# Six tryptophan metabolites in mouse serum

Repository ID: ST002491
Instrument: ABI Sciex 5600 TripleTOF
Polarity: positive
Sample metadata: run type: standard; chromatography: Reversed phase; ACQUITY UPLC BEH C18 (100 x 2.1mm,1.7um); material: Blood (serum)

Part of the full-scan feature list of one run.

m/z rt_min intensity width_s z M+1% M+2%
423.2609 14.33 2.6e3 49 - - -
810.0998 14.33 2.1e3 26 - - -
859.6026 14.33 1.8e3 13 - - -
842.9755 14.38 3.0e3 28 - - -
773.6286 14.38 2.9e3 23 - - -
821.0835 14.38 2.4e3 23 - - -
720.5907 14.38 1.6e3 26 - - -
848.5564 14.38 1.5e3 36 - - -
815.5641 14.42 5.1e3 16 - - -
784.0966 14.42 4.4e3 26 - - -
820.8808 14.42 1.8e3 57 - - -
862.6237 14.42 1.7e3 36 - - -
806.0763 14.42 1.6e3 44 2 143 -
447.2632 14.42 1.2e3 10 - - -
856.5804 14.46 1.2e4 181 - - -
818.5835 14.46 2.9e3 31 - - -
800.6640 14.46 2.4e3 28 - - -
850.5491 14.46 1.7e3 28 1 50 -
822.6252 14.46 1.6e3 23 - - -
437.2723 14.46 1.6e3 16 - - -
420.2637 14.46 1.3e3 49 - - -
797.5902 14.51 3.4e3 23 - - -
339.1786 14.51 2.5e3 57 - - -
828.0603 14.51 2.4e3 26 - - -
839.6338 14.51 1.8e3 18 - - -
786.5019 14.51 1.3e3 21 - - -
769.5582 14.55 5.3e3 10 - - -
785.0905 14.55 3.9e3 49 2 115 -
337.1679 14.55 3.1e3 67 - - -
815.6259 14.55 2.7e3 49 - - -
821.6192 14.55 1.9e3 31 - - -
817.5780 14.55 1.4e3 18 - - -
839.5607 14.59 2.9e3 34 1 85 -
827.0675 14.59 2.2e3 31 - - -
805.5828 14.59 1.9e3 13 - - -
803.0561 14.59 1.6e3 28 - - -
744.5902 14.59 1.4e3 21 - - -
749.5936 14.59 1.1e3 18 - - -
744.5464 14.63 3.6e3 21 - - -
798.0866 14.63 3.1e3 18 - - -
